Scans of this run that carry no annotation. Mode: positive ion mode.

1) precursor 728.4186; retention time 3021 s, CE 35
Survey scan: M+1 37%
555.4345(999); 554.4350(334); 706.3452(255); 556.5081(193); 469.9250(157); 388.8682(154); 671.5089(106); 333.8088(97); 694.1788(90); 684.6870(80); 552.3735(78); 697.5257(74); 702.3823(68); 568.3406(68); 350.1763(53); 459.0623(53); 695.4509(46)

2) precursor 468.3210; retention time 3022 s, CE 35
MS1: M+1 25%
262.2058(999); 263.3088(83); 450.1902(53); 260.2766(34); 203.2279(24)

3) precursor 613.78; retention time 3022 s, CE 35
596.3317(999); 595.3396(925); 452.1564(503); 434.4627(297); 411.4779(274); 577.3376(264); 465.2709(226); 567.2577(220); 359.2825(218); 433.0655(200); 502.7946(194); 568.3099(190); 553.6269(179); 468.3445(178); 564.2454(170); 424.9651(170); 396.9984(169); 430.2414(168); 570.6890(167); 520.9301(146); 398.4203(140); 552.3688(140)

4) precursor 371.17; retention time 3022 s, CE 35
353.2574(999); 281.1072(513); 311.2369(351); 209.1510(156); 309.3479(92); 335.1368(72); 251.2292(64); 341.2095(49); 324.6591(36); 354.2390(35); 269.2346(35); 323.1030(33); 283.1785(33); 261.1646(33); 214.0019(24); 328.3067(24); 329.2426(20); 287.9810(20)

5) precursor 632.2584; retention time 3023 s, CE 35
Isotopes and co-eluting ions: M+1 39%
470.2874(999); 452.3599(147)

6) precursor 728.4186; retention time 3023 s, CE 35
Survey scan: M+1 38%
555.3922(999); 554.5942(543); 712.4306(454); 556.2422(384); 694.3321(277); 533.2021(110); 558.0079(87); 217.2210(83); 706.6718(81); 684.7634(79); 578.2769(78); 504.1790(76); 604.1493(68); 695.1419(68); 639.0214(66); 626.5440(65); 697.6271(59); 317.1968(57); 611.8555(53); 598.3322(52); 238.2089(51); 596.5032(50)

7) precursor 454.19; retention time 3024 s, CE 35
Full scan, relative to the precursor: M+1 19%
436.2329(999); 418.2738(129); 392.2524(123); 394.2820(62); 374.0074(47); 408.4033(46); 437.1152(39); 390.2873(30); 348.1798(26); 400.3181(26); 376.1765(21)

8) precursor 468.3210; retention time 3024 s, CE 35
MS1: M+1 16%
262.2021(999); 203.1547(36); 450.2406(32)

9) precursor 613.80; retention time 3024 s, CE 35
595.3831(999); 596.2532(434); 577.4789(245); 497.0797(130); 408.3123(115); 452.3665(115); 418.3158(113); 560.4794(99); 467.4465(96); 520.5059(90); 488.4076(87); 411.4093(79); 379.9424(79); 539.2966(78); 578.3028(76); 437.7741(75); 481.3478(74); 586.3511(72); 544.0512(68); 583.1972(63); 396.2200(59); 433.2787(48)

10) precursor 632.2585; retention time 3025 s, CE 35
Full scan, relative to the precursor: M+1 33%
470.3001(999); 452.4178(148)

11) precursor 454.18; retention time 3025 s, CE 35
436.2414(999); 418.1881(183); 374.4463(109); 394.2705(71); 392.1863(70); 214.0596(60); 302.2442(35); 395.3047(32); 155.9735(32); 410.1331(31); 407.8933(27); 444.5134(23); 205.1678(20)

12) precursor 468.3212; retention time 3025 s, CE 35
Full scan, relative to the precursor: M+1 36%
262.1900(999); 263.2636(78); 190.1248(37); 450.3017(37); 451.4444(26)

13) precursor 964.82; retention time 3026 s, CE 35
946.4315(999); 899.3414(813); 947.5252(650); 603.2480(612); 784.8586(581); 956.0269(545); 816.2633(444); 582.9017(444); 574.5954(439); 772.2868(438); 803.6407(403); 403.1833(389); 745.4916(377); 612.2128(346); 928.7390(290); 530.2620(287); 937.2961(257); 618.0773(235); 629.3580(169); 784.2135(169)

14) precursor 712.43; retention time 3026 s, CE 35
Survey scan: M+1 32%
653.9297(999); 630.7806(365); 222.0330(243); 694.5120(200); 550.2972(188); 650.5296(168); 632.4084(131); 427.9159(94); 369.9250(76); 488.4529(75)

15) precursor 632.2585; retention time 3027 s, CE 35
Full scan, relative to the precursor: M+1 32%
470.2885(999); 452.3373(147)

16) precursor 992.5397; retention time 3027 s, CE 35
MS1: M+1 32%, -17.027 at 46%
435.3945(999); 973.9326(871); 441.7527(532); 893.0667(462); 651.3341(452); 903.6460(450); 931.7279(322); 660.0952(322); 615.5311(292); 453.0513(291); 707.2215(284); 553.1383(255); 911.9774(247); 974.7908(238); 577.2307(219); 360.3227(216); 813.1536(174); 563.1707(151); 744.4276(136); 830.9148(133); 964.7020(125); 904.6470(120)

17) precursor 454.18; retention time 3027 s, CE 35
436.2102(999); 418.0808(131); 392.3030(121); 394.2668(90); 374.2546(64); 435.3265(55); 408.3012(49); 437.2502(43); 300.1963(31); 390.2431(27); 419.0376(22); 376.1709(20)

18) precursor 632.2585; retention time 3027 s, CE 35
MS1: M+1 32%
471.3857(999); 470.3607(722); 453.2951(157); 452.3089(156); 501.3182(31); 615.0911(21)

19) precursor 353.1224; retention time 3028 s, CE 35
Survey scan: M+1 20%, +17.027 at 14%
161.1037(999); 335.2883(516); 307.3570(120); 336.1578(99); 317.2225(85); 135.8882(66); 174.1618(58); 292.3264(51); 295.3515(48); 235.0991(48); 265.3155(43); 225.1212(42); 293.2724(41); 191.1124(39); 306.7277(36); 291.3635(36); 299.3218(35); 216.1125(33); 223.2002(31); 231.2345(27); 321.0439(27); 329.1816(26)

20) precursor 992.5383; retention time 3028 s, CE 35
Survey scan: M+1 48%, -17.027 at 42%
453.3549(999); 644.8888(295); 951.4561(168); 852.4291(115)

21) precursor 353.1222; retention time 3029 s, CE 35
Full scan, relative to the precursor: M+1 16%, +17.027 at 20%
161.1436(999); 335.2523(493); 307.1681(268); 136.1164(134); 290.1666(102); 317.3385(92); 272.1678(74); 309.2290(62); 298.6934(58); 208.7613(56); 285.0783(41); 291.3173(38); 318.1077(36); 325.2979(34); 307.9589(34); 336.2025(31); 286.6902(27); 216.1855(24); 172.9743(23); 133.8308(20); 281.1455(20)

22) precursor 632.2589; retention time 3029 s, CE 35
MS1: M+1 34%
471.4352(999); 470.3340(486); 453.4748(125); 452.2944(55); 615.1069(30); 623.8174(30); 501.3058(29)

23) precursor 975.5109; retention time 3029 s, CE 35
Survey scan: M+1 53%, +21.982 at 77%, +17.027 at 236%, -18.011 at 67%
539.4048(999); 957.5327(942); 927.2498(715); 840.8824(661); 510.2413(645); 945.4494(604); 608.6060(484); 829.7194(399); 831.3665(356); 669.2475(229); 758.7274(228)

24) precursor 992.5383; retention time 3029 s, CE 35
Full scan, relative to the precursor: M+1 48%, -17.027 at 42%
436.6708(999)

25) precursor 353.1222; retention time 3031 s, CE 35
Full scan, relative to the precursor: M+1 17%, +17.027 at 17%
161.0943(999); 335.1415(289); 307.1714(103); 172.9109(57); 334.2493(52); 309.2308(47); 317.1826(46); 238.2635(41); 279.0789(39); 221.1990(39); 336.3816(39); 212.9747(34); 297.2062(33); 273.3344(32); 265.3181(30); 236.0729(30); 311.9113(26); 203.1002(26); 295.2251(23); 174.0053(22); 178.9917(22)

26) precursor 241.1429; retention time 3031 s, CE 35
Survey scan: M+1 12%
223.0545(999); 197.0262(841); 205.1288(346); 179.0503(164); 167.0305(87); 126.9391(85); 209.1061(79); 138.9119(61); 137.1282(53); 151.0987(50); 185.0561(48); 181.1319(45); 145.0131(45); 177.0175(43); 165.0946(42); 156.9774(37); 168.8526(34); 195.0349(32); 213.1640(30); 96.9095(29); 163.0872(25); 140.9746(25)

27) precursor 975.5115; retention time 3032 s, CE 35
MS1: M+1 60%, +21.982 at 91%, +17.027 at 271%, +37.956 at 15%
718.2894(999); 812.1378(715); 738.6203(626); 750.6061(614); 772.3802(575); 804.9422(487); 938.8381(461); 957.5071(414); 763.4839(365); 654.3782(298); 627.0020(277); 899.2556(151); 849.3937(150)

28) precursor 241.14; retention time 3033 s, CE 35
223.1198(999); 196.9727(728); 205.0801(472); 179.1400(219); 137.1770(114); 164.9316(77); 212.9658(77); 167.0158(51); 211.1077(48); 183.1334(45); 126.9817(43); 122.8706(41); 120.8535(40); 208.8788(35); 157.1382(31); 206.0058(29); 139.0892(28); 109.0223(24); 148.8257(20)

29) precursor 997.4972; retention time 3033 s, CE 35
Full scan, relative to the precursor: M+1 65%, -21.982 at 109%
509.2302(999); 510.2645(60); 421.2601(33); 365.4044(32); 673.4778(28)

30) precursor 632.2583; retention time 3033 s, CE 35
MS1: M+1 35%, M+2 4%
471.2892(999); 470.3297(541); 453.3287(185); 452.3157(113); 615.4448(76); 455.5479(30); 597.3339(28); 578.7895(24)

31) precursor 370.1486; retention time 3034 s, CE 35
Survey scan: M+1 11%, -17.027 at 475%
352.4242(999); 272.1801(174); 353.1603(120); 360.8646(85); 354.9774(82); 324.0584(80); 280.0282(78); 207.9526(67); 281.2415(65); 321.3902(45); 339.2711(38); 311.0093(28)

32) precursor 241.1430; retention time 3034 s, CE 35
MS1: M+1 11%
223.0467(999); 197.1315(692); 205.1161(283); 179.0986(157); 209.1359(96); 137.0296(87); 127.0622(67); 167.1099(66); 139.0924(46); 232.0328(40); 194.9903(39); 164.9902(38); 140.8312(38); 181.0465(36); 168.9245(34); 182.9288(34); 212.9621(29); 185.0045(29); 177.1502(27); 149.1109(26); 150.9384(22); 121.0220(20)

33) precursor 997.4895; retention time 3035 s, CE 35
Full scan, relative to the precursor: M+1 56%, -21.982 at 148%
509.2222(999); 365.2036(97); 983.4091(54); 933.1638(46); 707.1813(35); 421.1880(34); 835.6169(33); 510.2781(21)

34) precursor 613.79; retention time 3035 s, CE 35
595.2866(999); 604.3044(740); 468.4572(575); 596.2141(501); 551.2594(446); 577.7574(434); 466.3546(410); 452.3926(393); 524.2811(356); 288.8273(354); 451.0049(315); 554.5215(279); 411.3115(261); 543.0052(254); 443.2944(243); 555.4441(234); 577.1124(234); 488.5408(222); 569.5245(188); 281.9185(159); 489.9829(156); 419.3123(148)

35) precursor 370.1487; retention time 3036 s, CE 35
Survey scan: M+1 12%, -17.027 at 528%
352.2939(999); 281.1632(370); 353.0823(264); 361.3056(187); 324.1880(167); 348.3213(162); 208.0005(148); 334.2191(138); 207.1017(116); 316.1742(90); 185.0509(77); 280.2640(74); 186.0053(71); 214.2391(67); 241.2017(66); 349.1293(64); 295.3175(56); 311.1938(54); 313.1890(54); 338.4005(54); 360.6591(53); 346.9177(51)

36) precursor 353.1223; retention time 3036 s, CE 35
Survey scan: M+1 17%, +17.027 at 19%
162.0396(999); 336.3215(770); 161.0599(703); 335.2886(338); 337.1465(168); 344.9536(104); 310.3033(95); 319.1867(80); 293.1955(72); 325.1497(69); 310.9308(69); 204.0061(67); 326.1333(59); 292.1741(58); 275.2532(57); 317.3613(53); 295.3006(51); 291.2092(50); 133.0913(45); 267.0835(45); 307.9776(45); 216.2052(42)

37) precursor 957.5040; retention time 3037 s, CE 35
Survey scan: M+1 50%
918.3265(999); 773.2336(814); 585.7007(808); 776.9225(642); 848.6308(606); 828.4634(605); 861.5707(523); 910.7932(503); 902.9826(429); 769.3862(373); 795.5198(286); 875.7704(245); 939.6860(215)

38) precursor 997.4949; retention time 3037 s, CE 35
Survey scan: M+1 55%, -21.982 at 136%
509.2676(999); 365.2097(158); 509.9958(68); 978.8042(54); 644.0748(45); 915.4005(34); 421.1977(24); 491.3367(24)

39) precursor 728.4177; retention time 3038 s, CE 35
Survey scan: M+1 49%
554.1213(999); 376.0778(368); 551.6833(344); 710.4957(328); 588.6429(155); 637.9767(130); 455.3412(129); 647.3135(129); 494.1122(122); 633.5857(112); 624.7532(102); 440.8912(98); 566.3550(97); 684.4554(91); 540.3470(84); 666.3876(79); 554.8643(61); 387.1620(61); 488.2205(58); 452.4565(57); 583.4851(56); 509.0046(53)

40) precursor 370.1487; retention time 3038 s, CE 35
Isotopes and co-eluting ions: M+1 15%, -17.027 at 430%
352.3570(999); 353.3507(196); 324.2748(193); 338.4162(135); 209.2556(96); 360.8639(90); 334.1798(82); 253.2360(77); 309.2297(69); 343.1844(67); 307.1453(66); 313.3386(65); 227.1423(65); 292.2349(64); 311.0428(62); 214.1889(57); 339.1915(53); 361.6720(51); 335.0356(50); 268.9880(46); 328.9930(46); 223.2107(37)

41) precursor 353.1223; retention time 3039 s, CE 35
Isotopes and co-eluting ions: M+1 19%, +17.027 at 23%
162.0316(999); 160.9895(897); 336.2361(881); 335.3746(426); 337.1097(424); 270.2144(186); 308.2008(105); 313.1543(96); 295.3660(89); 247.1554(74); 254.2168(70); 263.8297(67); 318.1928(57); 173.1980(54); 310.1569(51); 294.0657(50); 293.1382(44); 280.0974(40); 190.0192(38); 292.1160(36); 222.0524(36); 326.1616(35)

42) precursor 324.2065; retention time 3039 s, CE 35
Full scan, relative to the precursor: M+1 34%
268.1657(999)

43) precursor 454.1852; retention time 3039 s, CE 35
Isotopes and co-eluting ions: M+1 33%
436.2408(999); 437.2846(402); 392.3070(72); 418.2246(67); 394.2876(52); 408.2628(49); 393.3914(32); 374.2379(30); 395.2425(25); 419.2867(25); 390.2667(25)

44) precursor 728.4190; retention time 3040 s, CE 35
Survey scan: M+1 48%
375.1334(999); 710.3511(809); 554.3456(796); 692.5706(569); 551.5977(479); 698.3453(435); 700.8289(383); 681.7355(319); 647.6011(303); 374.0757(238); 637.5388(236); 460.8824(194); 567.5383(178); 376.3759(168); 281.6869(165); 684.4016(163); 334.9871(148); 674.6577(147); 446.2514(102); 689.3063(102); 575.6074(95); 634.2419(81)

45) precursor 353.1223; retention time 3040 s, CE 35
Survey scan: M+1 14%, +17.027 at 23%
162.0635(999); 336.1542(790); 161.0520(617); 335.2314(296); 337.2039(256); 308.1902(90); 309.9642(80); 319.2823(80); 331.0530(67); 326.1700(56); 265.1628(51); 191.0603(44); 329.1040(39); 271.3400(39); 264.3236(39); 299.0698(36); 263.1653(35); 296.2220(35); 285.2771(33); 288.8982(31); 274.2325(30); 203.0260(29)

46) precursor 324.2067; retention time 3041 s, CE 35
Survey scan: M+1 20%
268.1299(999); 212.0444(25)

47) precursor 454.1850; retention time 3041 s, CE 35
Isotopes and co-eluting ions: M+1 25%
436.2132(999); 437.3272(528); 418.2109(85); 392.1104(59); 374.0381(56); 419.3236(38); 394.2955(31); 346.3623(28); 390.2253(26)

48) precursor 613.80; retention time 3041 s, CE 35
595.2636(999); 468.0084(246); 232.0538(157); 397.2167(134); 517.6973(127); 251.0347(119); 578.1340(104); 354.1566(91); 287.0270(86); 531.3272(79); 262.3062(56); 520.2880(56); 409.3981(42); 309.2947(37)

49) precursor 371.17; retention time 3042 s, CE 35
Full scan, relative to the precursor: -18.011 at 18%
353.1842(999); 281.2415(607); 209.1415(168); 335.1273(86); 311.3142(82); 354.2535(67); 307.2405(50); 226.8759(49); 283.0921(38); 203.2022(32); 325.1407(31); 290.2353(28); 206.1323(27); 202.1113(25); 316.9298(24); 327.0679(24); 362.7307(23); 295.1229(21); 309.2208(20)

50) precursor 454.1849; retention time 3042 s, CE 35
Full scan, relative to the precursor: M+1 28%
436.3030(999); 437.2686(305); 392.2624(67); 394.2610(57); 418.2104(38); 393.4395(34); 390.2274(22); 239.9834(21)

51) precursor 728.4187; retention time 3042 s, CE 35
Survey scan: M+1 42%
710.3608(999); 554.3661(821); 376.1135(417); 542.1412(297); 590.4331(261); 409.7375(117); 551.2009(113); 552.2938(105)

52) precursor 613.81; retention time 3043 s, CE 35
595.3441(999); 385.4528(806); 389.4407(524); 451.8052(493); 596.1917(407); 426.2374(402); 604.8105(345); 566.4955(344); 411.8126(320); 560.4431(310); 582.5541(299); 583.7105(296); 569.4145(232); 578.3702(230); 594.2664(221); 232.1812(217); 534.1535(214); 605.5045(190); 444.3502(174); 422.9137(169); 470.5758(169); 483.3509(167)

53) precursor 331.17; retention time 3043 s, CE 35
313.0899(999); 294.9925(362); 264.8523(273); 187.0021(103); 252.9890(77); 255.1035(62); 168.8296(56); 126.9579(53); 109.0849(48); 277.2817(48); 241.0317(45); 271.0867(43); 314.2718(43); 299.6756(41); 237.2365(34); 183.1045(24); 292.8472(24); 290.2572(23)

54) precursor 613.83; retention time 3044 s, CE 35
595.2739(999); 596.3654(685); 452.4125(550); 583.3438(464); 451.4202(292); 492.7125(250); 510.4515(215); 434.2451(204); 438.2409(204); 433.0786(184); 508.7725(174); 467.4970(163); 472.1439(163); 577.3841(158); 585.4119(153); 525.2980(146); 395.4425(145); 454.2373(142); 450.2277(138); 197.8869(131); 423.9678(130); 481.2845(119)

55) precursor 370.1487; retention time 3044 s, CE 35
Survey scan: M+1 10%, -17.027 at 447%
353.2226(999); 281.1533(607); 311.2277(170); 209.1761(132); 335.2315(127); 354.1903(79); 309.3408(47); 128.9925(47); 327.1064(47); 259.0509(46); 251.0435(44); 341.3178(44); 326.1894(41); 325.1293(37); 321.1361(35); 213.2690(30); 183.0197(29)

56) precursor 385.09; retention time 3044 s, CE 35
367.2118(999); 294.9745(760); 325.0989(467); 348.9716(236); 277.0966(159); 368.1889(45); 303.1298(41); 258.9441(40); 336.8384(36); 265.1691(32); 255.2442(31); 258.1402(30); 341.3367(27); 237.1278(27); 307.0857(25); 338.9817(23); 297.2486(23); 203.0194(21); 224.9899(21); 233.8293(20); 353.8104(20); 323.2549(20)

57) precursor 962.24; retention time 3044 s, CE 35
904.3571(999); 812.7377(443); 800.4701(368); 539.3258(270); 310.8813(194); 818.5596(159); 623.4606(119)

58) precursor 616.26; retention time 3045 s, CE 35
454.3522(999); 598.4133(323); 580.4357(220); 436.3054(139); 470.2919(136); 452.2796(108); 562.2374(42); 544.3713(38); 469.4686(34); 442.3037(28); 291.2812(23)

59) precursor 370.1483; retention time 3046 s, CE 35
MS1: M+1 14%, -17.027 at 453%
281.1476(999); 353.1241(967); 209.1122(419); 335.2950(283); 354.3877(273); 290.2629(159); 250.9792(142); 298.2982(69); 268.2838(64); 325.1969(58); 237.1616(55); 341.2189(54); 210.1177(46); 332.8531(45); 301.3252(44); 328.1718(43); 351.3356(38); 282.2928(38); 149.0716(31); 177.0882(26)

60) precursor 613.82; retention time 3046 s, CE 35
596.9421(999); 595.0814(878); 577.2087(849); 595.8806(596); 465.5250(526); 605.5250(446); 536.4136(394); 564.0858(288); 560.3644(270); 502.0781(259); 489.2936(255); 510.4713(225); 395.6888(191); 275.2012(189); 468.2565(182); 523.1500(139); 443.2861(124); 501.3486(117); 549.5296(117); 452.4766(95); 524.4459(80)

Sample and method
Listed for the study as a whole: food metagenome, blank sample
MS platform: LTQ-FT (Thermo Fisher Scientific)
Sample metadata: organism: food metagenome; food: Honey
Dataset: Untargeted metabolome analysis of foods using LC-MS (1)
